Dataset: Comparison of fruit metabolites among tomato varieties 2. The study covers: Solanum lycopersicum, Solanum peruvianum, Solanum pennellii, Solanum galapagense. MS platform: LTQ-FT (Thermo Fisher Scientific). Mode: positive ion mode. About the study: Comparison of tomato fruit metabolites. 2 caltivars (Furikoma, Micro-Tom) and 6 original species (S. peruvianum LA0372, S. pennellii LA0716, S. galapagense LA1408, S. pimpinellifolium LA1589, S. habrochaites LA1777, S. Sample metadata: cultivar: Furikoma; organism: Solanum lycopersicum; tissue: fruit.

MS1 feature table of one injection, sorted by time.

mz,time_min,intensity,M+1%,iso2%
780.571,30.09,5.6e3,-,-
378.026,30.12,1.9e4,-,-
236.114,30.16,5.2e3,-,-
236.184,30.19,5.8e4,-,-
545.944,30.23,1.1e4,-,-
469.347,30.26,8.0e3,-,-
810.949,30.26,7.2e3,-,-
142.097,30.30,4.5e4,-,-
811.436,30.30,6.7e3,-,-
610.303,30.30,4.8e3,-,-
249.206,30.33,2.5e4,-,-
810.372,30.33,1.1e4,-,-
1119.692,30.33,6.7e3,-,-
810.342,30.33,6.6e3,-,-
381.035,30.36,2.0e4,-,-
541.275,30.36,9.2e3,-,-
541.616,30.36,8.6e3,-,-
612.208,30.36,8.5e3,-,-
780.571,30.36,4.4e3,-,-
415.198,30.39,8.0e3,-,-
236.184,30.42,5.0e4,-,-
308.001,30.42,1.5e4,-,-
142.098,30.52,4.0e4,-,-
309.998,30.56,1.5e4,-,-
207.159,30.56,1.1e4,-,-
609.240,30.56,6.6e3,-,-
1141.657,30.59,6.0e3,-,-
143.060,30.62,6.7e3,-,-
142.097,30.66,4.3e4,-,-
376.022,30.69,4.5e3,-,-
1124.643,30.69,4.0e3,-,-
249.206,30.73,2.5e4,-,-
811.437,30.73,6.6e3,-,-
540.939,30.76,1.4e4,-,-
143.118,30.76,7.7e3,-,-
199.029,30.76,5.2e3,-,-
1139.610,30.79,4.6e3,-,-
343.295,30.83,5.1e4,-,-
142.097,30.83,4.6e4,-,-
539.617,30.83,1.2e4,-,-
786.602,30.86,5.2e3,-,-
378.040,30.89,3.1e4,-,-
540.955,30.89,6.3e3,-,-
224.186,30.92,1.2e4,-,-
1125.682,30.92,7.2e3,-,-
714.552,30.96,1.2e4,-,-
359.750,30.96,8.7e3,-,-
1118.688,30.96,6.5e3,-,-
299.306,30.99,2.2e4,-,-
142.098,31.02,4.2e4,-,-
143.118,31.02,1.0e4,-,-
1101.661,31.02,8.9e3,-,-
378.046,31.02,6.6e3,-,-
810.432,31.06,1.5e4,-,-
198.185,31.06,1.3e4,-,-
311.995,31.06,7.4e3,-,-
612.208,31.06,7.3e3,-,-
782.586,31.06,6.0e3,-,-
782.552,31.09,1.3e4,-,-
381.036,31.13,1.9e4,-,-
610.211,31.16,9.5e3,-,-
541.614,31.16,7.1e3,-,-
540.621,31.19,8.4e3,-,-
379.034,31.19,6.5e3,-,-
834.408,31.19,5.5e3,-,-
1124.645,31.19,4.1e3,-,-
249.206,31.23,2.7e4,-,-
309.998,31.23,1.6e4,-,-
782.552,31.23,1.2e4,-,-
551.853,31.23,8.2e3,-,-
715.555,31.23,5.9e3,-,-
810.876,31.26,9.4e3,-,-
143.060,31.26,7.2e3,-,-
380.042,31.26,6.2e3,-,-
810.342,31.26,4.9e3,-,-
610.303,31.30,5.9e3,-,-
540.939,31.33,1.2e4,-,-
224.186,31.37,1.4e4,-,-
198.185,31.37,1.1e4,-,-
271.188,31.40,5.7e3,-,-
378.040,31.43,2.7e4,-,-
812.420,31.43,9.2e3,-,-
811.375,31.43,7.7e3,-,-
810.601,31.43,6.0e3,-,-
1119.691,31.43,4.6e3,-,-
780.571,31.46,8.6e3,-,-
810.447,31.46,7.2e3,-,-
470.357,31.49,1.1e4,-,-
541.615,31.49,8.4e3,-,-
308.001,31.51,1.4e4,-,-
1123.641,31.51,8.0e3,-,-
609.310,31.51,6.0e3,-,-
266.233,31.54,3.3e4,-,-
381.036,31.54,2.2e4,-,-
540.955,31.54,6.9e3,-,-
249.206,31.57,2.5e4,-,-
1102.664,31.57,6.9e3,-,-
377.043,31.60,5.6e4,-,-
1118.686,31.60,9.1e3,-,-
143.118,31.64,1.1e4,-,-
380.041,31.64,8.2e3,-,-
294.264,31.64,7.5e3,-,-
236.184,31.74,5.0e4,-,-
224.186,31.74,1.3e4,-,-
469.348,31.74,8.1e3,-,-
376.021,31.74,3.9e3,-,-
1132.743,31.81,4.7e3,-,-
1102.640,31.81,3.8e3,-,-
470.356,31.84,1.1e4,-,-
382.029,31.87,1.4e4,-,-
545.944,31.87,1.0e4,-,-
250.210,31.91,7.5e3,-,-
271.188,31.91,6.9e3,-,-
810.900,31.94,3.4e4,-,-
239.212,31.94,1.5e4,-,-
198.185,31.98,1.2e4,-,-
609.239,31.98,5.3e3,-,-
541.273,32.01,6.7e3,-,-
810.951,32.04,4.3e3,-,-
541.616,32.11,9.0e3,-,-
782.586,32.11,7.9e3,-,-
249.206,32.14,2.6e4,-,-
780.585,32.14,3.9e3,-,-
469.347,32.21,9.6e3,-,-
198.185,32.24,1.2e4,-,-
610.303,32.24,5.5e3,-,-
380.042,32.28,6.7e3,-,-
541.275,32.28,6.6e3,-,-
236.184,32.38,5.6e4,-,-
812.419,32.38,9.4e3,-,-
266.233,32.41,3.0e4,-,-
236.177,32.41,5.1e3,-,-
1140.619,32.41,4.3e3,-,-
381.036,32.44,2.2e4,-,-
611.275,32.48,4.9e3,-,-
142.098,32.51,3.7e4,-,-
378.041,32.51,3.4e4,-,-
266.233,32.54,2.8e4,-,-
607.265,32.54,1.5e4,-,-
954.500,32.54,1.5e4,-,-
545.944,32.54,9.9e3,-,-
198.185,32.67,1.1e4,-,-
810.949,32.67,4.1e3,-,-
782.585,32.71,1.0e4,-,-
541.616,32.71,9.8e3,-,-
198.185,32.74,1.2e4,-,-
228.194,32.74,1.2e4,-,-
810.874,32.77,8.7e3,-,-
541.616,32.84,1.1e4,-,-
783.590,32.84,4.5e3,-,-
380.043,32.84,4.4e3,-,-
1032.530,32.87,8.2e3,-,-
381.036,32.90,2.1e4,-,-
610.212,32.90,9.5e3,-,-
142.098,32.93,3.3e4,-,-
382.029,32.93,1.3e4,-,-
1101.660,32.93,9.5e3,-,-
224.186,32.96,1.4e4,-,-
730.538,32.96,7.7e3,-,-
470.357,32.99,1.3e4,-,-
228.197,33.02,7.9e3,-,-
235.185,33.02,5.8e3,-,-
782.553,33.05,2.1e4,-,-
810.872,33.05,9.1e3,-,-
381.036,33.08,2.0e4,-,-
142.098,33.11,3.8e4,-,-
541.274,33.11,9.6e3,-,-
1123.642,33.11,6.3e3,-,-
1103.704,33.14,1.2e4,-,-
810.375,33.17,1.1e4,-,-
143.118,33.17,9.1e3,-,-
609.240,33.17,5.9e3,-,-
1119.691,33.17,5.4e3,-,-
272.258,33.20,1.1e4,-,-
781.575,33.20,5.7e3,-,-
810.949,33.20,4.9e3,-,-
236.184,33.23,5.6e4,-,-
551.855,33.23,9.6e3,-,-
625.275,33.23,7.3e3,-,-
756.554,33.26,6.5e3,-,-
732.555,33.26,5.2e3,-,-
236.184,33.30,5.6e4,-,-
1118.723,33.33,3.5e4,72,31
781.541,33.33,1.3e4,-,-
783.555,33.33,1.1e4,34,-
609.311,33.33,8.0e3,-,-
235.185,33.33,5.2e3,-,-
249.206,33.36,3.9e4,-,-
1139.613,33.36,7.0e3,-,-
541.617,33.39,1.1e4,-,-
378.039,33.42,3.1e4,-,-
811.383,33.42,7.5e3,-,-
811.437,33.42,6.6e3,-,-
382.029,33.46,1.4e4,-,-
266.233,33.49,3.3e4,-,-
782.600,33.49,6.2e3,-,-
612.208,33.49,5.2e3,-,-
143.118,33.52,1.0e4,-,-
811.532,33.52,6.5e3,-,-
1172.601,33.55,2.2e4,54,-
545.944,33.55,1.5e4,-,-
810.434,33.55,1.4e4,-,-
810.374,33.55,1.1e4,-,-
378.021,33.55,7.2e3,-,-
811.402,33.58,1.3e4,-,-
730.540,33.58,5.3e3,-,-
380.043,33.61,7.2e3,-,-
469.347,33.61,7.0e3,-,-
381.036,33.64,2.2e4,-,-
309.998,33.64,1.7e4,-,-
382.029,33.64,1.5e4,-,-
294.264,33.64,1.1e4,-,-
142.098,33.68,2.9e4,-,-
207.159,33.68,1.1e4,-,-
610.303,33.74,5.5e3,-,-
224.186,33.80,1.4e4,-,-
380.036,33.80,1.1e4,-,-
1120.731,33.80,9.6e3,-,-
142.098,33.84,3.4e4,-,-
610.212,33.84,9.5e3,-,-
609.240,33.87,6.4e3,-,-
235.185,33.87,6.2e3,-,-
811.403,33.93,1.5e4,-,-
540.939,33.93,1.5e4,-,-
783.555,33.93,1.3e4,-,-
198.185,33.93,1.3e4,-,-
546.279,33.93,8.9e3,-,-
280.248,33.96,2.4e4,-,-
382.030,33.96,1.4e4,-,-
267.236,34.00,3.7e4,-,-
294.264,34.00,3.3e4,-,-
387.178,34.00,3.2e4,-,-
404.204,34.00,2.3e4,-,-
810.871,34.00,9.6e3,-,-
810.950,34.00,6.6e3,-,-
287.162,34.02,2.2e4,-,-
1123.643,34.02,9.0e3,-,-
327.337,34.05,5.8e4,-,-
271.188,34.05,5.8e4,27,-
250.209,34.05,4.7e4,-,-
280.248,34.05,3.5e4,-,-
350.290,34.05,1.2e4,-,-
1101.733,34.05,6.4e3,-,-
404.207,34.08,5.9e4,-,-
713.511,34.08,3.0e4,-,-
266.229,34.08,2.9e4,-,-
249.203,34.08,2.8e4,23,-
621.354,34.08,1.1e4,-,-
143.118,34.08,1.1e4,-,-
764.191,34.08,8.4e3,-,-
266.226,34.08,5.9e3,-,-
995.457,34.11,4.6e4,59,-
790.381,34.11,4.2e4,45,-
762.212,34.11,4.1e4,-,-
764.210,34.11,3.7e4,44,28
811.311,34.11,2.8e4,-,-
285.134,34.11,1.2e4,-,-
294.264,34.13,4.5e4,22,-
810.449,34.13,8.4e3,-,-
782.603,34.13,7.7e3,-,-
469.348,34.13,7.4e3,-,-
387.186,34.13,7.1e3,-,-
249.208,34.16,3.9e4,-,-
287.162,34.16,2.7e4,-,-
336.275,34.16,1.3e4,-,-
540.956,34.19,8.0e3,-,-
540.604,34.22,2.1e4,-,-
309.998,34.22,1.6e4,-,-
783.555,34.22,1.3e4,-,-
239.212,34.22,1.1e4,-,-
541.617,34.24,9.8e3,-,-
235.178,34.27,3.0e4,-,-
142.098,34.27,2.8e4,-,-
266.236,34.27,1.7e4,-,-
781.576,34.27,8.0e3,-,-
249.209,34.30,1.4e4,-,-
758.571,34.30,1.0e4,-,-
783.605,34.30,4.1e3,-,-
380.037,34.33,8.0e3,-,-
1139.652,34.35,2.7e4,-,-
505.178,34.49,4.4e4,-,-
253.079,34.51,4.0e4,-,-
254.085,34.51,2.8e4,-,-
142.098,34.57,3.4e4,-,-
782.585,34.57,1.6e4,-,-
610.212,34.57,1.1e4,-,-
249.206,34.67,5.7e4,-,-
1141.659,34.67,1.1e4,-,-
308.001,34.70,1.9e4,-,-
781.540,34.70,1.6e4,-,-
267.236,34.70,1.4e4,-,-
476.277,34.73,4.2e4,-,-
772.587,34.73,7.8e3,-,-
381.036,34.76,2.2e4,-,-
250.210,34.76,9.9e3,-,-
309.998,34.84,1.8e4,-,-
609.239,34.84,8.3e3,-,-
609.311,34.84,4.7e3,-,-
1139.596,34.84,3.6e3,-,-
380.041,34.87,6.0e3,-,-
142.098,34.90,2.6e4,-,-
470.358,34.90,1.4e4,-,-
1118.688,34.90,1.2e4,-,-
784.593,34.90,6.3e3,-,-
540.956,34.93,6.3e3,-,-
249.206,34.96,5.0e4,-,-
142.098,34.96,3.4e4,-,-
541.616,34.96,1.0e4,-,-
381.036,34.99,1.9e4,-,-
740.524,34.99,6.4e3,-,-
382.030,35.02,1.8e4,-,-
540.621,35.02,1.0e4,-,-
1125.686,35.02,9.3e3,-,-
280.248,35.08,9.2e3,-,-
198.185,35.11,1.0e4,-,-
379.043,35.11,6.7e3,-,-
378.020,35.11,5.5e3,-,-
142.098,35.14,2.8e4,-,-
811.438,35.14,7.3e3,-,-
818.915,35.19,1.5e4,-,-
811.385,35.19,8.3e3,-,-
249.208,35.19,6.7e3,-,-
759.573,35.19,4.6e3,-,-
271.188,35.23,1.3e4,-,-
224.186,35.23,1.3e4,-,-
250.209,35.23,6.7e3,-,-
235.229,35.23,3.9e3,-,-
732.554,35.26,1.1e4,-,-
198.185,35.26,8.4e3,-,-
986.537,35.29,1.0e4,-,-
249.206,35.32,5.1e4,-,-
476.278,35.35,2.2e4,-,-
811.606,35.35,8.4e3,-,-
783.556,35.38,2.2e4,-,-
239.212,35.38,1.4e4,-,-
380.047,35.38,3.6e3,-,-
1101.698,35.42,5.0e4,-,-
810.936,35.42,1.3e4,-,-
1101.663,35.42,1.1e4,-,-
541.616,35.42,1.0e4,-,-
266.233,35.45,5.3e4,-,-
142.098,35.48,2.9e4,-,-
253.087,35.48,2.8e4,-,-
371.327,35.48,1.4e4,-,-
784.561,35.48,8.0e3,-,-
345.282,35.48,6.0e3,-,-
207.159,35.51,7.9e3,-,-
779.525,35.51,4.2e3,-,-
695.465,35.54,9.7e3,-,-
812.421,35.54,9.5e3,-,-
469.348,35.57,9.8e3,-,-
376.050,35.57,6.5e3,-,-
781.575,35.60,1.0e4,-,-
780.538,35.63,4.0e4,47,-
381.036,35.63,2.3e4,-,-
625.277,35.63,8.2e3,-,-
324.207,35.63,7.8e3,-,-
1119.692,35.63,6.3e3,-,-
540.939,35.66,1.6e4,-,-
546.279,35.66,9.4e3,-,-
730.540,35.69,9.1e3,-,-
250.210,35.69,7.9e3,-,-
1141.660,35.69,7.3e3,-,-
673.481,35.72,6.0e3,-,-
235.189,35.72,4.3e3,-,-
379.044,35.79,6.1e3,-,-
253.086,35.85,2.4e4,-,-
309.998,35.85,2.0e4,-,-
267.236,35.85,9.0e3,-,-
1253.534,35.85,7.7e3,-,-
381.036,35.88,2.1e4,-,-
541.617,35.88,1.6e4,-,-
611.277,35.88,6.0e3,-,-
142.098,35.91,3.1e4,-,-
732.555,35.91,1.2e4,-,-
1125.690,35.91,7.0e3,-,-
625.278,35.91,5.1e3,-,-
518.317,35.94,1.8e4,-,-
143.118,35.94,1.1e4,-,-
810.937,35.94,1.1e4,-,-
380.042,35.94,6.1e3,-,-
518.333,35.97,5.9e3,-,-
779.526,35.97,4.3e3,-,-
142.098,36.00,2.7e4,-,-
783.591,36.00,1.1e4,-,-
811.607,36.00,9.1e3,-,-
381.036,36.03,2.2e4,-,-
811.438,36.03,8.8e3,-,-
810.384,36.09,1.5e4,-,-
382.030,36.09,1.4e4,-,-
198.185,36.09,1.1e4,-,-
239.212,36.09,1.1e4,-,-
380.043,36.09,6.1e3,-,-
249.206,36.12,3.8e4,-,-
308.001,36.12,1.5e4,-,-
1101.663,36.12,1.1e4,34,-
329.004,36.15,3.8e4,-,-
376.024,36.15,6.0e3,-,-
740.525,36.18,1.1e4,-,-
327.006,36.23,1.7e4,-,-
